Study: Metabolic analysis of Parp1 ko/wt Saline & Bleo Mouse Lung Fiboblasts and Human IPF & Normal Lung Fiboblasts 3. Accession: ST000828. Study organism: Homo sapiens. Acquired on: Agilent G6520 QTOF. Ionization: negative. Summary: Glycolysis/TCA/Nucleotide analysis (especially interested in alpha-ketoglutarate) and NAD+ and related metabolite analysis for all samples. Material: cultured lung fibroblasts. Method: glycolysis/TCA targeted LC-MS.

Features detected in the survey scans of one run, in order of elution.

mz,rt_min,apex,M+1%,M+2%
192.956,16.13,6.8e2,-,-
171.003,16.13,6.6e2,-,-
325.018,16.15,1.3e3,-,-
227.200,16.15,8.5e2,-,-
299.007,16.15,6.0e2,-,-
713.347,16.15,5.6e2,-,-
983.996,16.16,1.2e3,-,-
345.088,16.16,7.3e2,-,-
281.248,16.20,9.9e2,-,-
115.074,16.21,8.0e2,-,-
173.957,16.21,5.9e2,-,-
234.922,16.23,8.2e2,-,-
760.262,16.23,6.5e2,-,-
288.908,16.25,1.3e3,-,-
285.099,16.25,8.3e2,-,-
174.955,16.25,7.0e2,-,-
458.289,16.25,6.7e2,-,-
284.265,16.26,8.6e2,-,-
136.935,16.26,7.2e2,-,-
116.070,16.26,5.7e2,-,-
250.977,16.28,6.2e2,-,-
305.018,16.28,5.8e2,-,-
255.822,16.28,5.8e2,-,-
171.137,16.30,8.4e2,-,-
489.284,16.30,7.1e2,-,-
235.177,16.30,6.0e2,-,-
197.805,16.31,6.9e2,-,-
241.216,16.33,1.2e3,-,-
234.920,16.33,6.3e2,-,-
261.106,16.38,8.5e2,-,-
1007.997,16.38,6.5e2,-,-
940.001,16.38,6.0e2,-,-
442.111,16.41,1.4e3,-,-
1005.970,16.43,9.2e2,-,-
366.035,16.45,8.1e2,-,-
285.102,16.45,7.7e2,-,-
856.978,16.45,7.6e2,-,-
187.095,16.45,6.1e2,-,-
260.088,16.46,1.5e3,-,-
193.055,16.46,7.4e2,-,-
350.040,16.46,7.3e2,-,-
242.079,16.46,7.1e2,-,-
637.140,16.48,1.6e3,25,-
695.079,16.48,8.3e2,-,-
179.045,16.48,8.2e2,-,-
208.068,16.48,7.2e2,-,-
193.096,16.48,6.3e2,-,-
388.012,16.50,1.3e3,-,-
366.038,16.50,8.8e2,-,-
155.082,16.50,8.7e2,-,-
487.287,16.50,6.7e2,-,-
181.060,16.50,6.2e2,-,-
160.007,16.51,1.3e3,-,-
258.920,16.51,1.0e3,-,-
210.088,16.51,1.0e3,-,-
143.104,16.51,8.3e2,-,-
184.105,16.51,7.1e2,-,-
197.056,16.53,1.3e3,-,-
403.987,16.53,9.7e2,-,-
153.068,16.53,7.9e2,-,-
304.060,16.53,5.6e2,-,-
984.010,16.55,1.2e3,-,-
679.102,16.55,8.4e2,-,-
197.804,16.55,5.7e2,-,-
261.057,16.56,1.3e3,-,-
346.031,16.58,1.2e3,-,-
248.074,16.58,8.9e2,-,-
387.017,16.58,6.9e2,-,-
177.032,16.60,1.1e3,-,-
274.085,16.60,7.4e2,-,-
478.695,16.60,5.8e2,-,-
318.076,16.61,1.4e3,-,-
366.030,16.61,8.9e2,-,-
354.053,16.61,7.5e2,-,-
699.213,16.61,6.7e2,-,-
184.111,16.61,5.8e2,-,-
285.100,16.63,1.0e3,-,-
958.392,16.63,8.2e2,-,-
174.954,16.63,6.5e2,-,-
121.031,16.65,8.8e2,-,-
281.054,16.65,8.7e2,-,-
668.192,16.66,9.6e2,-,-
709.942,16.66,5.7e2,-,-
882.022,16.68,6.3e2,-,-
152.938,16.68,6.3e2,-,-
856.980,16.70,7.6e2,-,-
387.023,16.70,5.9e2,-,-
223.021,16.71,7.7e2,-,-
940.000,16.71,6.2e2,-,-
286.910,16.73,1.5e3,-,-
346.027,16.73,7.5e2,-,-
983.996,16.75,1.0e3,-,-
261.062,16.75,1.0e3,-,-
958.244,16.76,8.1e2,-,-
978.987,16.76,5.7e2,-,-
288.905,16.78,7.0e2,-,-
199.073,16.78,7.0e2,-,-
284.124,16.81,9.1e2,-,-
1007.988,16.81,5.8e2,-,-
274.106,16.83,1.4e3,-,-
235.181,16.83,6.7e2,-,-
287.129,16.83,5.8e2,-,-
247.086,16.85,9.7e2,-,-
454.110,16.85,6.7e2,-,-
288.004,16.85,6.1e2,-,-
517.111,16.86,1.3e3,-,-
755.982,16.86,1.1e3,-,-
285.103,16.86,1.0e3,-,-
277.019,16.86,8.9e2,-,-
144.066,16.86,6.8e2,-,-
299.002,16.86,6.6e2,-,-
249.974,16.86,5.6e2,-,-
267.089,16.88,1.6e3,-,-
120.979,16.88,1.2e3,-,-
267.985,16.88,9.5e2,-,-
170.902,16.88,8.0e2,-,-
584.118,16.88,7.5e2,46,-
293.112,16.88,6.2e2,-,-
233.079,16.90,1.2e3,-,-
130.050,16.91,9.6e2,-,-
219.068,16.91,9.5e2,-,-
443.041,16.91,9.5e2,-,-
389.054,16.91,6.9e2,-,-
310.107,16.91,6.7e2,-,-
562.134,16.93,1.4e3,-,-
443.047,16.93,1.1e3,-,-
334.033,16.93,1.1e3,-,-
369.068,16.93,9.6e2,32,-
373.083,16.95,1.5e3,-,-
239.059,16.95,1.2e3,-,-
827.990,16.95,1.0e3,-,-
369.065,16.95,9.6e2,32,-
157.082,16.95,5.6e2,-,-
409.059,16.96,1.0e3,-,-
371.053,16.96,7.5e2,-,-
391.046,16.96,6.0e2,-,-
355.074,16.98,8.0e2,-,-
177.038,16.98,7.2e2,-,-
201.110,16.98,6.6e2,-,-
391.052,16.98,6.4e2,-,-
159.064,17.00,8.0e2,-,-
259.020,17.01,1.1e3,-,-
247.982,17.01,1.0e3,-,-
152.936,17.01,1.0e3,-,-
238.981,17.01,6.7e2,-,-
116.071,17.01,6.5e2,-,-
131.032,17.01,5.8e2,-,-
241.218,17.03,9.8e2,-,-
135.018,17.03,8.3e2,-,-
152.043,17.03,6.7e2,-,-
92.927,17.05,6.7e2,-,-
663.084,17.05,5.8e2,-,-
173.956,17.06,7.4e2,-,-
232.922,17.08,9.5e2,-,-
275.020,17.08,9.0e2,-,-
235.177,17.10,9.9e2,-,-
325.039,17.10,7.1e2,-,-
157.122,17.11,1.6e3,-,-
115.074,17.11,1.1e3,-,-
129.091,17.11,5.8e2,-,-
536.075,17.13,1.5e3,-,-
135.021,17.13,7.1e2,-,-
249.981,17.13,6.8e2,-,-
132.029,17.15,1.4e3,-,-
68.050,17.15,1.2e3,-,-
284.267,17.15,1.1e3,-,-
281.247,17.15,9.4e2,-,-
272.085,17.15,7.9e2,-,-
286.912,17.15,6.4e2,-,-
171.100,17.16,1.1e3,-,-
74.024,17.16,9.9e2,-,-
166.976,17.16,9.3e2,-,-
487.293,17.16,6.2e2,-,-
253.216,17.16,5.8e2,-,-
517.046,17.18,6.7e2,-,-
481.005,17.18,5.8e2,-,-
302.943,17.20,1.1e3,-,-
174.953,17.20,7.0e2,-,-
176.044,17.21,9.4e2,-,-
136.934,17.21,8.3e2,-,-
856.976,17.21,6.6e2,-,-
347.000,17.21,5.8e2,-,-
304.942,17.21,5.6e2,-,-
143.107,17.23,9.7e2,-,-
314.964,17.23,8.8e2,-,-
413.005,17.23,7.1e2,-,-
401.020,17.25,1.2e3,-,-
267.047,17.25,5.9e2,-,-
375.027,17.26,1.6e3,-,-
322.999,17.26,1.5e3,-,-
270.965,17.26,1.5e3,-,-
489.038,17.26,1.1e3,-,-
356.049,17.26,9.8e2,-,-
171.136,17.26,9.4e2,-,-
208.069,17.26,5.7e2,-,-
264.038,17.28,1.5e3,-,-
525.066,17.28,1.3e3,-,-
348.961,17.28,1.0e3,-,-
357.091,17.28,9.9e2,-,-
472.992,17.28,8.5e2,-,-
531.089,17.28,6.4e2,-,-
882.025,17.28,6.0e2,-,-
728.995,17.28,5.8e2,-,-
316.978,17.30,1.3e3,-,-
375.031,17.30,1.0e3,-,-
619.097,17.30,7.8e2,-,-
318.978,17.30,5.9e2,-,-
387.003,17.31,1.1e3,-,-
319.039,17.31,6.8e2,-,-
426.985,17.31,6.2e2,-,-
411.004,17.33,1.0e3,-,-
193.052,17.33,8.7e2,-,-
156.929,17.35,7.4e2,-,-
394.944,17.35,6.2e2,-,-
856.987,17.35,6.1e2,-,-
260.026,17.36,1.6e3,-,-
118.943,17.36,1.6e3,-,-
291.019,17.36,1.0e3,-,-
523.044,17.36,9.6e2,-,-
986.080,17.36,5.7e2,-,-
629.056,17.38,1.6e3,27,-
784.146,17.38,1.3e3,-,-
284.265,17.38,1.0e3,-,-
378.969,17.38,9.8e2,-,-
266.954,17.38,9.6e2,-,-
338.979,17.38,6.6e2,-,-
748.003,17.38,5.9e2,-,-
232.881,17.40,1.0e3,-,-
763.977,17.40,9.1e2,-,-
305.040,17.41,1.4e3,-,-
494.045,17.41,1.2e3,-,-
134.909,17.41,1.1e3,-,-
741.995,17.41,9.2e2,-,-
261.053,17.41,8.5e2,-,-
701.986,17.41,8.2e2,-,-
266.958,17.41,7.7e2,-,-
194.922,17.41,7.2e2,-,-
192.959,17.41,6.9e2,-,-
1080.002,17.41,6.8e2,-,-
684.999,17.41,6.3e2,-,-
646.027,17.41,6.0e2,-,-
152.935,17.41,5.9e2,-,-
404.040,17.43,1.2e3,-,-
684.048,17.43,8.5e2,-,-
299.004,17.43,7.8e2,-,-
940.000,17.43,6.1e2,-,-
535.035,17.45,8.7e2,-,-
171.102,17.45,8.3e2,-,-
223.019,17.45,6.9e2,-,-
522.039,17.46,7.6e2,-,-
666.007,17.46,6.0e2,-,-
999.014,17.46,5.7e2,-,-
645.023,17.48,1.1e3,-,-
702.067,17.50,1.5e3,29,27
426.079,17.50,1.0e3,-,-
444.021,17.50,9.5e2,-,-
246.969,17.50,7.6e2,-,-
427.076,17.50,7.4e2,-,-
455.095,17.50,7.0e2,-,-
487.289,17.50,5.9e2,-,-
142.017,17.50,5.8e2,-,-
307.091,17.51,1.4e3,-,-
176.983,17.51,1.2e3,-,-
324.944,17.51,1.0e3,-,-
503.088,17.51,9.4e2,-,-
331.557,17.51,8.9e2,-,-
444.024,17.51,8.9e2,-,-
198.955,17.51,6.3e2,-,-
285.100,17.53,1.1e3,-,-
211.123,17.53,9.7e2,-,-
328.056,17.53,8.1e2,-,-
289.096,17.53,6.5e2,-,-
232.921,17.55,1.1e3,-,-
145.015,17.55,8.8e2,-,-
194.906,17.55,7.4e2,-,-
344.030,17.55,6.7e2,-,-
447.063,17.55,6.6e2,-,-
205.981,17.56,7.2e2,-,-
221.957,17.56,6.1e2,-,-
424.033,17.56,6.0e2,-,-
223.023,17.58,6.2e2,-,-
368.040,17.60,7.3e2,-,-
426.074,17.60,6.8e2,-,-
116.968,17.61,1.4e3,-,-
152.938,17.61,7.5e2,-,-
308.073,17.61,6.3e2,-,-
275.088,17.63,1.3e3,-,-
248.038,17.63,6.2e2,-,-
419.988,17.65,1.0e3,-,-
248.042,17.65,5.9e2,-,-
421.989,17.65,5.9e2,-,-
396.956,17.65,5.6e2,-,-
261.057,17.66,1.3e3,-,-
856.978,17.66,8.3e2,-,-
288.908,17.66,7.5e2,-,-
380.989,17.68,8.5e2,-,-
156.990,17.70,9.1e2,-,-
235.180,17.70,8.3e2,-,-
192.956,17.70,7.8e2,-,-
258.919,17.71,8.5e2,-,-
136.935,17.71,7.2e2,-,-
200.985,17.73,1.5e3,-,-
142.019,17.73,7.1e2,-,-
420.998,17.73,6.5e2,-,-
132.935,17.73,6.4e2,-,-
984.006,17.75,1.0e3,-,-
281.247,17.75,9.1e2,-,-
287.909,17.75,6.3e2,-,-
253.218,17.75,6.0e2,-,-
177.038,17.76,6.5e2,-,-
134.891,17.78,1.4e3,-,-
261.059,17.78,1.2e3,-,-
176.982,17.78,1.1e3,-,-
307.081,17.81,1.3e3,-,-
444.030,17.81,7.7e2,-,-
308.081,17.81,5.9e2,-,-
112.937,17.83,1.4e3,-,-
130.087,17.83,7.3e2,-,-
170.901,17.85,1.0e3,-,-
198.917,17.86,1.5e3,-,-
152.935,17.86,8.4e2,-,-
136.929,17.86,7.9e2,-,-
196.924,17.86,7.1e2,-,-
827.984,17.88,1.4e3,-,-
173.957,17.88,9.7e2,-,-
1007.993,17.88,6.5e2,-,-
177.033,17.88,6.3e2,-,-
728.990,17.88,5.9e2,-,-
909.057,17.88,5.7e2,-,-
116.969,17.90,1.2e3,-,-
324.943,17.90,1.1e3,-,-
311.165,17.90,6.0e2,-,-
168.989,17.91,1.5e3,-,-
156.988,17.91,8.0e2,-,-
175.946,17.91,7.2e2,-,-
171.101,17.91,6.7e2,-,-
476.073,17.91,6.0e2,-,-
312.892,17.93,1.2e3,-,-
78.959,17.93,1.2e3,-,-
194.905,17.93,9.4e2,-,-
352.858,17.93,8.0e2,-,-
223.020,17.93,7.5e2,-,-
230.913,17.93,6.0e2,-,-
156.931,17.95,1.3e3,-,-
235.182,17.95,6.3e2,-,-
261.063,17.96,1.1e3,-,-
285.103,17.96,9.9e2,-,-
291.028,17.96,8.8e2,-,-
236.023,17.98,1.6e3,-,-
241.216,18.00,9.6e2,-,-
272.871,18.00,5.9e2,-,-
305.038,18.03,1.0e3,-,-
171.137,18.03,9.0e2,-,-
121.029,18.03,8.0e2,-,-
308.072,18.03,6.7e2,-,-
1010.020,18.03,6.6e2,-,-
978.976,18.03,6.2e2,-,-
129.090,18.05,6.6e2,-,-
288.908,18.06,1.0e3,-,-
604.067,18.08,1.2e3,-,-
193.053,18.10,9.7e2,-,-
178.840,18.10,9.2e2,-,-
176.840,18.10,8.6e2,-,-
116.072,18.10,6.6e2,-,-
116.967,18.11,1.2e3,-,-
259.024,18.11,7.7e2,-,-
234.922,18.13,7.4e2,-,-
261.058,18.15,1.1e3,-,-
227.200,18.15,8.6e2,-,-
991.286,18.18,6.8e2,-,-
487.282,18.20,9.7e2,-,-
121.032,18.20,9.0e2,-,-
235.178,18.20,6.6e2,-,-
248.044,18.20,5.7e2,-,-
171.102,18.21,7.0e2,-,-
178.842,18.23,1.0e3,-,-
233.922,18.23,6.7e2,-,-
991.892,18.23,6.2e2,-,-
991.692,18.25,9.0e2,-,-
229.012,18.26,1.6e3,-,-
996.283,18.26,7.3e2,-,-
253.218,18.26,5.8e2,-,-
281.248,18.28,1.0e3,-,-
195.904,18.30,7.8e2,-,-
92.928,18.30,6.6e2,-,-
192.904,18.30,6.0e2,-,-
605.996,18.31,1.5e3,-,-
1010.019,18.31,5.8e2,-,-
196.908,18.31,5.8e2,-,-
489.280,18.33,7.7e2,-,-
174.830,18.33,7.4e2,-,-
650.101,18.33,6.9e2,-,-
176.841,18.33,6.8e2,-,-
195.809,18.33,6.6e2,-,-
133.008,18.33,6.5e2,-,-
339.029,18.33,6.1e2,-,-
194.046,18.35,9.2e2,-,-
176.044,18.35,9.1e2,-,-
687.052,18.35,6.9e2,-,-
248.042,18.35,6.6e2,-,-
